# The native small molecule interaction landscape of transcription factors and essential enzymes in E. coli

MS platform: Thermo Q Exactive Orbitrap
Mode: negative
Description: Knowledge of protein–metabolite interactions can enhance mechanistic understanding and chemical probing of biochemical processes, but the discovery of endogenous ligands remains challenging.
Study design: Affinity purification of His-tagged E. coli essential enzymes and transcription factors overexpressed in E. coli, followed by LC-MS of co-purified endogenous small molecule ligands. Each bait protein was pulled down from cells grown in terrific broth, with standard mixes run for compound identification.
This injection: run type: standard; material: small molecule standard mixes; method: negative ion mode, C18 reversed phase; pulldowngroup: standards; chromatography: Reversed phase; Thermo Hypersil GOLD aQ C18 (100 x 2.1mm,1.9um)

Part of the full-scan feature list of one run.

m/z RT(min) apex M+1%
200.929 2.81 8.1e3 -
211.024 2.83 2.4e4 -
313.061 2.83 1.7e4 -
244.163 2.83 7.6e3 -
330.894 2.83 7.5e3 -
159.102 2.84 2.9e4 -
376.840 2.84 1.7e4 -
424.867 2.84 1.5e4 -
294.910 2.84 9.7e3 -
423.872 2.84 9.7e3 -
284.857 2.84 9.4e3 -
454.842 2.84 9.1e3 -
348.884 2.84 8.6e3 -
358.889 2.84 7.7e3 -
259.119 2.86 6.4e4 14
250.920 2.86 6.2e4 -
248.924 2.86 4.8e4 -
316.877 2.86 2.7e4 -
484.854 2.86 2.4e4 -
356.892 2.86 2.1e4 -
388.864 2.86 1.8e4 -
280.912 2.86 1.4e4 -
343.158 2.86 1.2e4 -
506.798 2.86 1.2e4 -
228.871 2.86 1.2e4 -
402.917 2.86 1.1e4 -
439.850 2.86 1.0e4 -
410.932 2.86 1.0e4 -
530.842 2.86 9.5e3 -
225.938 2.86 9.3e3 -
584.801 2.86 8.6e3 -
392.851 2.86 7.9e3 -
444.866 2.86 7.9e3 -
231.879 2.86 6.7e3 -
311.132 2.88 2.6e4 -
313.129 2.88 1.7e4 -
269.025 2.88 1.7e4 -
460.793 2.88 1.0e4 -
160.039 2.88 1.0e4 -
171.065 2.88 9.3e3 -
263.938 2.88 9.0e3 -
177.055 2.88 8.1e3 -
157.086 2.90 6.3e4 -
321.005 2.90 5.2e4 -
173.081 2.90 4.6e4 -
323.002 2.90 3.7e4 -
196.943 2.90 3.0e4 -
303.040 2.90 1.9e4 -
246.887 2.90 1.6e4 -
154.897 2.90 1.5e4 -
174.055 2.90 1.4e4 -
390.860 2.90 1.2e4 -
280.896 2.90 1.1e4 -
448.865 2.90 1.0e4 -
291.031 2.90 9.9e3 -
333.062 2.90 9.3e3 -
156.894 2.90 9.2e3 -
369.301 2.90 8.5e3 -
186.942 2.90 8.3e3 -
301.060 2.92 5.8e4 -
213.113 2.94 4.6e4 -
255.055 2.94 3.0e4 -
351.990 2.94 2.8e4 -
202.996 2.94 2.1e4 -
375.166 2.94 1.4e4 -
371.189 2.94 1.3e4 -
396.872 2.94 1.0e4 -
325.129 2.94 9.8e3 -
329.124 2.94 7.4e3 -
356.999 2.96 6.3e4 -
422.959 2.96 5.3e4 -
153.091 2.96 2.6e4 -
327.145 2.96 1.9e4 -
179.034 2.96 1.8e4 -
454.931 2.96 1.8e4 -
316.987 2.96 1.6e4 -
376.969 2.96 1.5e4 -
153.018 2.96 1.4e4 -
287.045 2.96 1.3e4 -
346.977 2.97 6.4e4 -
293.001 2.97 6.2e4 -
441.039 2.97 5.9e4 -
277.023 2.97 5.5e4 -
311.006 2.97 5.2e4 -
181.047 2.97 5.2e4 -
362.948 2.97 5.0e4 -
234.987 2.97 4.7e4 -
406.981 2.97 4.5e4 -
487.305 2.97 4.5e4 -
497.334 2.97 4.2e4 -
229.108 2.97 4.1e4 -
247.011 2.97 3.3e4 -
331.000 2.97 2.9e4 -
365.014 2.97 2.8e4 -
307.017 2.97 2.2e4 -
476.935 2.97 2.2e4 -
318.982 2.97 2.1e4 -
506.910 2.97 1.9e4 -
282.971 2.97 1.9e4 -
349.036 2.97 1.9e4 -
502.934 2.97 1.8e4 -
490.948 2.97 1.7e4 -
258.991 2.97 1.6e4 -
279.020 2.97 1.6e4 -
336.949 2.97 1.6e4 -
552.917 2.97 1.5e4 -
440.964 2.97 1.2e4 -
444.941 2.97 1.1e4 -
151.039 2.97 1.1e4 -
318.164 2.97 9.8e3 -
150.947 2.97 8.5e3 -
249.077 2.97 8.3e3 -
191.918 2.97 7.8e3 -
271.065 2.99 4.3e4 -
167.049 2.99 3.2e4 -
349.187 2.99 1.3e4 -
255.008 2.99 1.0e4 -
297.243 2.99 8.0e3 -
200.128 3.01 1.7e4 -
333.192 3.01 1.6e4 -
411.348 3.01 9.5e3 -
231.087 3.01 8.5e3 -
308.844 3.01 8.3e3 -
284.925 3.01 7.6e3 -
253.144 3.03 3.8e4 -
310.887 3.03 1.7e4 -
289.090 3.03 1.6e4 -
227.071 3.03 1.2e4 -
269.103 3.03 1.1e4 -
334.831 3.03 1.0e4 -
323.114 3.03 9.5e3 -
289.166 3.03 8.7e3 -
261.134 3.05 5.4e4 -
166.937 3.05 2.8e4 -
286.922 3.05 1.2e4 -
302.892 3.05 8.8e3 -
241.933 3.05 8.5e3 -
357.174 3.06 1.9e4 -
306.918 3.06 1.7e4 -
246.881 3.06 1.6e4 -
200.880 3.06 1.5e4 -
357.138 3.06 1.4e4 -
252.979 3.06 1.2e4 -
259.905 3.06 9.5e3 -
178.932 3.06 9.4e3 -
189.112 3.06 9.2e3 -
181.837 3.06 7.5e3 -
394.891 3.06 7.5e3 -
240.124 3.08 4.0e4 -
317.197 3.08 2.4e4 -
339.919 3.08 2.4e4 -
270.883 3.08 1.9e4 -
176.951 3.08 1.8e4 -
366.850 3.08 1.5e4 -
257.006 3.08 1.4e4 -
406.893 3.08 1.4e4 -
306.910 3.08 1.3e4 -
430.816 3.08 1.3e4 -
185.874 3.08 1.1e4 -
264.935 3.08 1.1e4 -
460.793 3.08 1.1e4 -
362.906 3.08 1.1e4 -
223.848 3.08 1.1e4 -
392.851 3.08 9.7e3 -
318.908 3.08 8.1e3 -
516.826 3.10 4.4e4 -
308.907 3.10 3.3e4 -
428.820 3.10 2.3e4 -
343.140 3.10 2.0e4 -
234.981 3.10 1.7e4 -
179.908 3.10 1.5e4 -
330.887 3.10 9.4e3 -
520.854 3.10 9.2e3 -
220.929 3.10 8.5e3 -
386.868 3.12 6.3e4 -
286.084 3.12 2.0e4 -
180.965 3.12 1.5e4 -
538.808 3.12 1.5e4 -
344.907 3.12 1.4e4 -
324.939 3.12 1.4e4 -
438.877 3.12 1.2e4 -
406.906 3.12 1.2e4 -
410.932 3.12 1.2e4 -
481.229 3.12 1.2e4 -
486.793 3.12 1.2e4 -
472.852 3.12 1.1e4 -
412.853 3.12 1.1e4 -
276.948 3.12 1.1e4 -
233.861 3.12 1.1e4 -
186.942 3.12 1.0e4 -
341.109 3.12 9.8e3 -
530.841 3.12 9.4e3 -
272.959 3.12 9.4e3 -
365.181 3.12 9.2e3 -
308.891 3.14 5.4e4 -
266.890 3.14 4.3e4 -
166.935 3.14 3.7e4 -
297.134 3.14 3.1e4 -
285.134 3.14 2.7e4 -
426.909 3.14 2.5e4 -
